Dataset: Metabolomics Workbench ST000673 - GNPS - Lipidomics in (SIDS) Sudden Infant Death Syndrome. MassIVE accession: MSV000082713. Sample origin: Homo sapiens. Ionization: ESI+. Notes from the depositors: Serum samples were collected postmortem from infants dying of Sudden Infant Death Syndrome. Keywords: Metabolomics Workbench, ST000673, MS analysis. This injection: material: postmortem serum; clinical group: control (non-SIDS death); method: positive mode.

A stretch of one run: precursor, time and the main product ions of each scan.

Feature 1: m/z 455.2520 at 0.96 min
- 59.0631 -> I=267
- 143.1144 -> I=10
- 395.2210 -> I=13
- 438.3340 -> I=19
- 455.2539 -> I=999

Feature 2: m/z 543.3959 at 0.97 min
- 59.0526 -> I=41
- 89.0597 -> I=31
- 147.1001 -> I=35
- 159.1366 -> I=28
- 184.0746 -> I=74
- 230.2475 -> I=164
- 231.2519 -> I=142
- 249.1676 -> I=31
- 423.1306 -> I=28
- 437.1992 -> I=54
- 456.2791 -> I=26
- 470.1205 -> I=70
- 472.3603 -> I=30
- 487.1019 -> I=48
- 525.3197 -> I=31
- 526.1874 -> I=67
- 534.8819 -> I=161
- 543.3951 -> I=999

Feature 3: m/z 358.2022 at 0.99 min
- 59.0646 -> I=34
- 91.0539 -> I=58
- 149.0217 -> I=64
- 152.0600 -> I=33
- 165.0730 -> I=29
- 175.0138 -> I=30
- 205.0897 -> I=53
- 256.9624 -> I=82
- 263.1935 -> I=34
- 297.9890 -> I=31
- 313.1388 -> I=167
- 323.2078 -> I=32
- 323.2374 -> I=72
- 341.0943 -> I=999
- 341.1796 -> I=33
- 341.2222 -> I=33
- 341.2617 -> I=72
- 358.2007 -> I=712

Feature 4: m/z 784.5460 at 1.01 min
- 59.0526 -> I=7
- 89.0592 -> I=12
- 115.1109 -> I=5
- 131.1062 -> I=6
- 133.0864 -> I=15
- 145.1232 -> I=11
- 147.1011 -> I=10
- 159.1378 -> I=7
- 177.1119 -> I=7
- 189.1449 -> I=8
- 191.1271 -> I=11
- 351.2327 -> I=7
- 415.2036 -> I=5
- 456.3248 -> I=6
- 688.4677 -> I=6
- 776.0363 -> I=14
- 776.5270 -> I=11
- 784.5466 -> I=999

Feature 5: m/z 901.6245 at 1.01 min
- 89.0642 -> I=8
- 133.0844 -> I=11
- 147.0994 -> I=14
- 159.1404 -> I=14
- 437.1804 -> I=9
- 437.1926 -> I=27
- 439.2470 -> I=8
- 487.3317 -> I=11
- 487.3490 -> I=13
- 616.1479 -> I=9
- 616.1749 -> I=126
- 617.1738 -> I=187
- 674.2138 -> I=17
- 675.2083 -> I=10
- 675.2380 -> I=36
- 893.0968 -> I=38
- 898.7277 -> I=10
- 901.6143 -> I=999

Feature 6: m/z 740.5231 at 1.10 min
- 101.1015 -> I=12
- 117.0874 -> I=18
- 131.1067 -> I=11
- 133.0849 -> I=12
- 159.1348 -> I=22
- 184.0697 -> I=11
- 327.0795 -> I=12
- 327.1912 -> I=17
- 343.1729 -> I=22
- 372.3040 -> I=20
- 372.3200 -> I=15
- 397.2004 -> I=27
- 425.2587 -> I=11
- 636.1638 -> I=20
- 732.0059 -> I=36
- 732.5151 -> I=34
- 738.1539 -> I=29
- 740.5258 -> I=999

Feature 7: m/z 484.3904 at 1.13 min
- 88.1132 -> I=256
- 133.0872 -> I=50
- 177.1109 -> I=53
- 263.2351 -> I=84
- 273.2435 -> I=50
- 279.2332 -> I=65
- 291.2241 -> I=53
- 327.1978 -> I=139
- 389.3418 -> I=192
- 403.3564 -> I=347
- 407.3526 -> I=64
- 413.3438 -> I=393
- 421.3657 -> I=170
- 431.3533 -> I=539
- 449.3640 -> I=424
- 467.2606 -> I=44
- 467.3665 -> I=999
- 484.3840 -> I=986

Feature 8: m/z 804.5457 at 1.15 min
- 159.1385 -> I=8
- 171.1028 -> I=9
- 257.1735 -> I=44
- 275.2061 -> I=9
- 285.1979 -> I=9
- 325.2394 -> I=12
- 343.2446 -> I=62
- 427.2668 -> I=75
- 513.3367 -> I=182
- 599.4119 -> I=39
- 665.4100 -> I=9
- 683.4321 -> I=94
- 769.5022 -> I=755
- 787.5127 -> I=143
- 804.5461 -> I=999

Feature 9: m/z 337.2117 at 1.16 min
- 59.0635 -> I=999
- 59.0871 -> I=19
- 83.0858 -> I=12
- 119.0870 -> I=16
- 133.0623 -> I=82
- 144.0999 -> I=23
- 155.0737 -> I=13
- 159.1160 -> I=30
- 187.1093 -> I=58
- 236.1347 -> I=27
- 254.1436 -> I=30
- 273.1646 -> I=18
- 277.1681 -> I=18
- 277.2198 -> I=67
- 279.0990 -> I=40
- 295.1855 -> I=18
- 319.2606 -> I=43
- 337.2129 -> I=891

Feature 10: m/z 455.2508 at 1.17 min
- 59.0622 -> I=551
- 119.0835 -> I=70
- 159.1141 -> I=16
- 224.1732 -> I=11
- 305.1758 -> I=13
- 391.3546 -> I=63
- 397.2238 -> I=20
- 401.3372 -> I=25
- 401.3484 -> I=99
- 414.2597 -> I=15
- 419.3471 -> I=135
- 420.3323 -> I=20
- 437.3653 -> I=16
- 437.3933 -> I=21
- 438.2971 -> I=10
- 438.3222 -> I=16
- 446.8287 -> I=49
- 455.2505 -> I=999

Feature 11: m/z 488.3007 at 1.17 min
- 111.0467 -> I=12
- 119.0858 -> I=104
- 133.0642 -> I=26
- 135.0806 -> I=40
- 171.1029 -> I=30
- 231.0975 -> I=13
- 249.1123 -> I=17
- 257.1722 -> I=56
- 281.1399 -> I=25
- 325.2350 -> I=12
- 385.2221 -> I=25
- 415.2106 -> I=166
- 417.3716 -> I=26
- 435.3743 -> I=16
- 453.3526 -> I=11
- 453.3921 -> I=16
- 469.8016 -> I=15
- 471.2933 -> I=999

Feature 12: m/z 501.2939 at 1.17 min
- 59.0627 -> I=205
- 104.9920 -> I=22
- 119.0833 -> I=48
- 120.0851 -> I=18
- 133.0598 -> I=8
- 156.1415 -> I=14
- 259.1133 -> I=23
- 274.2702 -> I=6
- 369.2702 -> I=7
- 416.2054 -> I=30
- 419.1777 -> I=103
- 441.3636 -> I=15
- 456.2840 -> I=39
- 465.3778 -> I=31
- 484.2476 -> I=24
- 484.2800 -> I=16
- 484.3035 -> I=104
- 501.2971 -> I=999
